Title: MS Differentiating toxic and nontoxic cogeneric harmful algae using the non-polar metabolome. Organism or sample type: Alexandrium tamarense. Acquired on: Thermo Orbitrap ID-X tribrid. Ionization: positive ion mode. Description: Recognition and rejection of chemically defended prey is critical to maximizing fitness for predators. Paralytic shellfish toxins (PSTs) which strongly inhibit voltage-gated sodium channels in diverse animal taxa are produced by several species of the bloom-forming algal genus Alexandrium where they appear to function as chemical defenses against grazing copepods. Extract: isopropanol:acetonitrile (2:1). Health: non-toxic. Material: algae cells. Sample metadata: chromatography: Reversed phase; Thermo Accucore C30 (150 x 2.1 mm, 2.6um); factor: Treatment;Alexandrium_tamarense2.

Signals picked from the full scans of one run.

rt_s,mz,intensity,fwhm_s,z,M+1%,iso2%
415,890.687,8.8e5,8,1,65,30
415,1166.866,8.3e5,3,1,73,-
416,937.689,3.6e6,4,1,68,23
416,1014.755,2.5e6,3,1,69,25
416,331.284,2.5e6,4,1,22,-
416,835.643,1.5e6,5,1,61,-
416,1016.828,1.2e6,7,1,79,40
416,1178.917,2.4e6,3,1,82,40
416,313.274,9.8e5,7,-,-,-
416,923.566,7.9e5,3,1,80,-
417,744.593,3.6e6,4,1,57,16
417,869.558,3.5e6,4,1,62,-
417,834.719,2.9e6,4,1,66,19
417,908.734,2.6e6,11,1,66,-
417,980.770,1.9e6,7,-,-,-
417,780.629,1.3e6,6,1,57,-
417,915.648,1.3e6,3,1,62,-
417,994.786,1.2e6,4,1,74,-
417,970.785,1.2e6,2,-,-,-
417,1192.881,1.1e6,3,1,86,37
417,956.770,2.6e6,3,-,-,-
417,872.677,1.8e6,5,1,68,-
417,860.734,1.6e6,4,1,58,28
417,982.750,1.3e6,9,1,79,-
417,1078.901,1.0e6,3,1,99,23
417,914.724,1.0e6,4,-,-,-
417,810.719,9.3e5,3,1,63,-
418,1030.786,3.0e6,4,1,75,-
418,1020.802,2.8e6,7,1,69,27
418,898.692,2.3e6,4,1,66,30
418,988.739,1.9e6,4,-,-,-
418,1044.802,1.8e6,4,1,92,34
418,946.771,1.1e6,4,1,51,-
418,794.687,8.8e5,4,1,34,-
418,768.672,8.6e5,3,1,47,-
418,173.448,8.6e5,5,-,-,-
418,1006.786,3.7e6,7,1,74,-
418,941.663,2.3e6,6,1,68,23
418,965.663,2.0e6,4,1,90,-
418,1081.308,1.6e6,3,1,73,72
418,948.786,9.2e5,4,1,85,-
419,948.708,5.0e6,3,1,67,19
419,978.833,4.6e6,4,1,77,18
419,1004.849,4.5e6,3,1,79,17
419,918.755,3.5e6,4,1,61,-
419,964.739,1.9e6,4,1,77,-
419,1218.948,1.4e6,4,1,77,37
419,631.564,1.1e6,6,1,49,-
419,778.671,7.7e5,4,1,68,-
420,917.579,4.6e6,4,1,61,17
420,839.616,2.5e6,3,1,62,-
420,822.661,2.2e6,3,1,39,-
420,863.696,1.5e6,4,1,35,-
420,652.624,1.4e6,3,1,47,-
420,810.661,1.4e6,4,1,54,-
420,1028.828,1.2e6,8,-,-,-
420,987.783,7.4e5,7,-,-,-
420,856.703,2.6e6,4,1,67,-
420,963.705,2.4e6,4,1,76,29
420,902.781,2.2e6,7,-,-,-
420,837.658,1.8e6,7,1,59,17
420,1042.805,1.1e6,3,1,52,-
420,892.703,9.5e5,4,1,64,-
421,992.791,1.7e6,4,1,58,23
421,1573.968,8.6e5,4,1,123,68
421,734.630,7.9e5,3,1,61,-
421,889.690,7.4e5,7,-,-,-
421,808.703,2.6e6,4,1,59,-
421,1068.821,2.3e6,3,1,62,-
421,740.619,8.4e5,9,1,58,-
422,712.588,4.6e6,4,1,51,14
422,910.750,3.7e6,6,1,70,15
422,929.616,1.8e6,4,1,78,27
422,940.739,1.5e6,3,1,70,-
422,695.561,1.4e6,3,1,56,-
422,903.785,1.2e6,7,-,-,-
422,878.781,1.0e6,4,1,62,-
422,916.797,9.4e5,7,1,62,-
422,904.761,9.3e5,4,-,-,-
422,928.739,8.6e5,3,1,63,-
422,861.737,7.4e5,4,-,-,-
422,956.771,4.3e6,4,1,66,27
422,982.786,4.1e6,4,1,85,28
422,924.708,4.0e6,4,1,78,24
422,885.738,3.5e6,14,1,28,-
422,996.802,2.4e6,4,1,89,34
422,917.663,1.7e6,3,1,67,-
422,784.645,1.6e6,5,1,58,-
422,918.718,1.5e6,4,1,86,22
422,1077.758,1.2e6,4,1,75,-
422,891.647,1.2e6,6,1,70,-
422,1008.793,1.1e6,8,-,-,-
422,1029.831,1.0e6,7,-,-,-
422,832.682,8.7e5,3,-,-,-
422,942.812,8.5e5,12,-,-,-
422,914.745,7.9e5,3,1,54,-
423,871.574,4.7e6,3,-,-,-
423,967.679,3.2e6,4,1,70,25
423,970.786,2.6e6,4,1,77,27
423,989.734,2.5e6,3,-,-,-
423,1056.802,1.8e6,3,1,61,-
423,898.692,1.8e6,4,-,-,-
423,990.797,1.1e6,7,1,69,-
423,1158.818,9.0e5,4,1,88,-
423,954.812,8.7e5,13,1,87,-
423,991.679,7.2e5,4,-,-,-
423,955.779,7.2e5,4,-,-,-
423,1046.817,4.0e6,3,1,73,30
423,697.718,2.4e6,3,1,50,-
423,756.672,9.3e5,3,1,49,-
423,784.703,8.3e5,6,1,64,-
424,990.755,3.1e6,4,1,81,-
424,882.697,2.3e6,3,1,70,23
424,1606.153,1.2e6,3,1,104,48
424,711.734,1.1e6,4,1,61,-
424,865.690,1.0e6,5,-,-,-
424,864.687,9.5e5,4,-,-,-
424,1004.828,7.5e5,4,-,-,-
425,906.755,3.4e6,8,1,56,21
425,920.771,1.8e6,3,-,-,-
425,841.632,1.4e6,4,1,41,-
425,1030.805,1.1e6,3,1,75,-
425,888.760,9.9e5,7,1,47,-
425,1250.881,9.5e5,3,1,81,-
425,810.697,9.3e5,4,1,62,-
425,1056.820,3.5e6,7,1,57,-
425,862.683,3.4e6,7,-,-,-
425,834.719,3.0e6,8,-,-,-
425,810.719,1.4e6,5,1,46,-
425,815.675,8.6e5,6,-,-,-
425,990.724,7.2e5,3,-,-,-
425,809.627,7.1e5,2,-,-,-
426,1050.785,4.0e6,4,1,66,26
426,716.619,3.1e6,3,1,45,13
426,960.765,7.6e5,8,1,93,-
426,916.739,1.7e6,5,1,71,-
426,862.713,1.5e6,4,1,66,-
426,1155.327,1.3e6,4,1,111,78
426,1506.122,1.1e6,3,1,86,-
426,932.792,9.6e5,4,1,55,-
427,958.786,4.5e6,4,1,83,22
427,893.663,1.6e6,4,1,67,-
427,1012.739,5.1e6,4,1,79,30
427,943.679,4.0e6,4,1,76,32
427,966.755,3.9e6,3,1,74,-
427,972.802,3.3e6,4,1,71,26
427,863.674,2.7e6,9,1,64,15
427,878.745,2.3e6,4,1,48,17
427,904.760,1.9e6,4,1,45,-
427,760.645,1.9e6,4,1,55,-
427,835.722,1.6e6,8,-,-,-
427,696.614,1.6e6,3,1,32,-
427,928.797,1.5e6,12,1,63,28
427,647.559,1.5e6,3,1,37,-
427,746.666,9.0e5,2,1,33,-
427,1267.172,8.8e5,2,1,89,-
428,854.745,1.7e6,4,1,62,19
428,950.723,1.5e6,3,1,65,23
428,929.616,1.4e6,4,-,-,-
428,1010.781,1.3e6,5,1,83,-
428,794.666,1.2e6,4,1,57,-
428,607.566,9.2e5,2,-,-,-
428,1341.079,8.7e5,3,1,65,-
428,932.734,8.2e5,3,-,-,-
428,565.603,8.1e5,3,1,39,-
428,1272.128,7.8e5,3,1,77,-
428,994.786,7.7e5,3,1,80,-
428,1072.833,3.8e6,3,1,83,33
428,993.694,3.1e6,3,1,69,26
428,1016.770,2.3e6,4,1,73,-
428,921.774,1.1e6,4,-,-,-
428,901.711,8.3e5,14,-,-,-
428,839.686,8.0e5,4,1,78,85
429,948.786,2.4e6,4,1,48,20
429,684.614,2.3e6,4,1,53,-
429,1018.864,1.3e6,4,1,66,-
429,748.645,1.1e6,4,1,60,-
429,1032.880,1.0e6,4,1,59,-
429,1299.032,9.4e5,4,1,67,36
429,1100.866,7.4e5,3,-,-,-
429,1096.852,4.8e6,4,1,70,-
429,944.770,4.2e6,4,1,64,-
429,1070.836,2.1e6,5,1,97,-
429,1113.878,8.2e5,4,1,63,-
430,970.786,4.5e6,4,1,68,-
430,865.632,2.4e6,4,1,49,-
430,848.677,2.0e6,12,1,85,-
430,824.677,1.4e6,4,1,57,-
430,1033.803,1.1e6,4,-,-,-
430,926.745,7.7e5,4,-,-,-
431,874.692,4.7e6,3,1,61,21
431,891.647,3.1e6,4,1,58,-
431,936.766,2.7e6,7,1,68,-
431,798.661,1.7e6,4,1,62,-
431,954.776,1.3e6,6,1,72,-
431,928.760,1.1e6,6,1,62,-
431,1006.843,8.7e5,4,1,62,-
431,945.610,8.7e5,3,1,89,32
431,750.640,7.9e5,3,1,56,-
431,786.661,2.5e6,4,1,55,-
431,888.765,2.5e6,4,1,70,16
431,746.609,9.9e5,3,1,53,-
431,998.817,9.8e5,2,-,-,-
431,1456.106,9.7e5,3,1,97,77
431,1601.999,9.4e5,4,1,136,-
431,764.656,9.4e5,3,1,61,-
431,782.666,8.9e5,3,1,46,-
432,862.750,3.3e6,3,1,55,18
432,976.760,8.1e5,3,1,66,-
432,992.770,1.9e6,3,1,72,-
432,984.802,1.5e6,6,-,-,-
433,1034.817,4.4e6,3,1,77,25
433,916.730,4.3e6,4,-,-,-
433,969.694,3.3e6,3,1,63,24
433,1048.833,2.8e6,3,1,78,29
433,865.689,2.2e6,7,1,52,-
433,838.750,2.0e6,3,1,54,21
433,1419.138,1.6e6,5,1,133,54
433,917.721,7.9e5,9,1,65,-
433,1084.833,4.2e6,4,1,79,33
433,922.771,4.1e6,4,1,61,17
433,1019.710,3.5e6,4,1,77,32
433,1098.849,3.4e6,3,1,71,43
433,992.849,2.6e6,4,1,56,19
433,1042.786,2.0e6,3,-,-,-
433,1445.153,2.0e6,3,1,89,42
433,1229.346,1.9e6,3,1,101,105
434,912.765,3.0e6,5,-,-,-
434,926.723,1.5e6,4,1,93,20
434,1006.865,1.1e6,4,1,91,33
434,922.786,4.3e6,4,1,58,22
434,843.648,3.2e6,4,1,50,-
434,866.723,2.0e6,3,1,63,-
434,1012.797,7.8e5,6,1,76,-
435,800.716,3.3e6,3,1,47,14
436,946.786,5.0e6,4,1,58,-
436,893.663,4.9e6,4,1,71,21
436,786.701,4.7e6,4,1,49,17
436,916.739,3.2e6,3,1,93,26
436,850.692,3.0e6,4,1,56,-
436,867.647,2.7e6,4,1,62,19
436,943.631,1.5e6,4,1,74,20
436,760.622,9.1e5,3,-,-,-
436,1733.366,8.0e5,2,1,113,71
436,1759.382,7.8e5,3,1,144,89
436,938.781,4.8e6,6,1,66,18
436,744.651,1.3e6,4,1,49,-
436,943.736,1.2e6,4,1,51,-
436,944.828,9.6e5,8,1,73,-
436,841.689,7.4e5,4,1,62,-
436,971.847,7.3e5,6,-,-,-
437,906.812,2.9e6,3,1,57,19
437,876.708,2.1e6,4,-,-,-
437,930.812,1.6e6,8,1,71,17
437,730.614,1.4e6,4,1,52,-
437,920.828,1.3e6,5,1,58,-
437,1076.862,1.3e6,4,1,71,41
437,856.739,9.4e5,4,1,65,-
437,946.749,8.2e5,4,-,-,-
437,695.576,7.5e5,4,1,38,-
437,921.529,2.1e6,4,1,60,36
437,956.828,2.0e6,6,1,67,-
437,900.708,1.2e6,14,-,-,-
437,864.764,1.2e6,4,-,-,-
437,832.739,1.1e6,3,1,66,-
437,369.352,9.1e5,6,1,37,-
437,1242.985,7.1e5,4,1,88,-
438,1096.852,5.2e6,4,1,55,-
438,1060.833,4.5e6,4,1,72,33
438,1010.817,4.2e6,5,1,73,33
438,1074.848,3.3e6,3,1,67,-
438,1024.833,2.8e6,4,1,82,35
438,995.710,2.7e6,4,1,81,27
438,1146.942,1.4e6,3,1,64,-
438,774.661,1.4e6,6,1,53,-
438,968.770,1.4e6,4,1,87,-
438,698.630,1.1e6,3,1,53,-
438,962.781,9.4e5,5,1,47,-
438,817.690,9.0e5,5,1,51,-
438,970.843,8.6e5,7,-,-,-
438,1086.818,7.5e5,3,1,65,-
438,945.694,2.6e6,4,1,78,25
438,737.608,2.2e6,4,1,61,-
438,1018.786,1.3e6,3,1,93,32
438,890.781,8.5e5,7,1,58,-
439,838.729,4.4e6,4,1,71,17
439,754.635,3.7e6,4,1,56,13
439,891.705,2.5e6,6,1,52,-
439,876.729,7.4e5,3,1,59,-
439,784.703,1.9e6,4,1,61,-
439,812.734,1.4e6,6,1,57,22
439,1303.364,1.3e6,4,1,98,22
439,864.765,7.9e5,4,-,-,-
439,952.739,7.5e5,3,1,77,-
440,720.650,1.4e6,4,1,57,-
441,838.750,2.3e6,5,1,52,14
441,784.718,1.5e6,3,1,56,-
441,871.823,8.6e5,4,1,66,-
441,998.817,4.5e6,4,1,69,23
441,948.802,4.1e6,4,1,67,22
441,919.679,3.8e6,4,1,72,25
441,943.758,1.6e6,5,-,-,-
441,1327.063,1.4e6,5,1,83,30
441,877.711,1.3e6,5,-,-,-
441,843.705,1.3e6,4,-,-,-
441,893.743,1.1e6,4,-,-,-
441,1505.153,1.0e6,4,1,119,-
441,810.719,8.2e5,8,1,50,-
442,869.663,2.9e6,5,1,62,18
442,800.677,1.1e6,5,1,73,-
442,919.757,8.1e5,2,-,-,-
442,711.571,7.1e5,6,1,54,-
443,942.755,2.0e6,4,-,-,-
443,1421.154,1.7e6,4,1,82,46
443,775.622,1.2e6,4,1,60,-
443,908.792,9.5e5,4,1,62,-
443,858.755,5.1e6,4,1,54,15
443,1473.185,3.5e6,4,1,83,46
443,872.771,3.0e6,4,1,59,19
443,816.708,1.9e6,3,1,55,16
443,882.776,1.4e6,3,1,60,-
443,1066.786,1.3e6,3,1,69,33
443,798.676,9.9e5,4,1,39,-
444,1042.786,3.1e6,4,1,67,29
444,793.632,2.4e6,3,1,63,18
444,1050.849,8.0e5,7,1,94,-
444,845.663,3.1e6,4,1,62,24
444,868.739,2.4e6,4,1,69,22
444,863.753,1.7e6,10,-,-,-
444,978.755,1.5e6,4,1,79,29
444,971.710,1.4e6,3,1,60,-
444,1037.836,1.3e6,4,1,40,-
444,846.718,9.4e5,3,1,64,-
445,924.802,4.6e6,5,1,72,27
445,1405.122,2.1e6,4,1,98,51
445,888.766,1.4e6,19,-,-,-
445,994.777,9.8e5,3,-,-,-
445,748.661,8.3e5,6,1,45,-
445,918.755,4.5e6,3,1,67,20
445,1431.138,2.0e6,5,1,95,47
445,1713.396,1.3e6,3,1,88,-
446,987.820,1.5e6,2,-,-,-
446,810.734,1.5e6,3,1,41,-
446,1737.397,7.4e5,3,1,105,66
447,776.677,2.4e6,4,1,46,-
447,1763.412,1.6e6,4,1,145,73
447,969.774,1.2e6,4,-,-,-
447,1813.428,1.2e6,3,1,155,83
447,947.789,8.9e5,5,-,-,-
447,897.838,8.6e5,4,1,70,-
447,1488.204,7.5e5,7,-,-,-
447,984.802,4.9e6,4,1,66,-
447,852.708,3.0e6,4,1,65,18
447,945.694,2.8e6,5,1,71,29
447,999.821,1.9e6,4,-,-,-
447,782.724,1.3e6,4,1,55,-
447,1462.188,1.1e6,4,-,-,-
447,896.770,1.0e6,6,1,45,-
447,1377.383,1.0e6,4,1,126,109
447,1787.412,8.4e5,3,1,141,90
448,1024.833,3.8e6,4,1,88,37
448,826.692,3.5e6,4,1,53,23
448,938.781,2.2e6,7,-,-,-
448,958.786,1.7e6,4,1,66,-
448,1001.836,1.5e6,3,-,-,-
448,1036.833,1.4e6,7,-,-,-
448,972.802,1.4e6,3,1,91,-
448,670.635,1.4e6,3,1,61,-
448,173.449,8.4e5,13,-,-,-
448,928.739,2.9e6,5,1,64,20
448,866.781,2.4e6,4,1,57,24
448,892.796,1.5e6,4,1,66,-
448,919.747,1.2e6,4,-,-,-
448,889.769,9.2e5,18,-,-,-
449,1018.786,2.8e6,3,1,63,25
449,1409.940,9.0e5,4,1,95,73
449,810.698,7.1e5,3,1,49,-
449,1544.094,3.7e6,3,1,73,47
449,1068.802,3.5e6,3,1,80,33
449,884.771,3.1e6,4,1,65,16
449,1431.000,2.3e6,3,1,84,41
449,898.786,2.0e6,4,1,64,21
449,808.739,1.1e6,4,1,50,26
449,822.755,7.8e5,6,-,-,-
450,786.734,3.7e6,4,1,53,16
450,764.677,3.5e6,4,1,50,12
450,873.839,2.6e6,3,1,60,20
450,1062.849,2.0e6,3,1,69,29
450,887.855,1.9e6,4,1,57,20
450,950.802,1.4e6,4,1,62,-
450,1076.864,1.3e6,3,1,69,36
450,819.648,1.3e6,4,1,68,-
450,842.724,8.1e5,3,1,62,-
450,940.797,1.9e6,4,1,76,-
450,1591.175,1.7e6,4,1,103,60
450,997.726,1.4e6,3,1,68,19
450,1020.880,1.1e6,3,1,87,-
450,734.588,1.1e6,4,1,69,-
450,792.687,9.9e5,6,1,58,-
450,1020.802,7.1e5,3,1,99,-
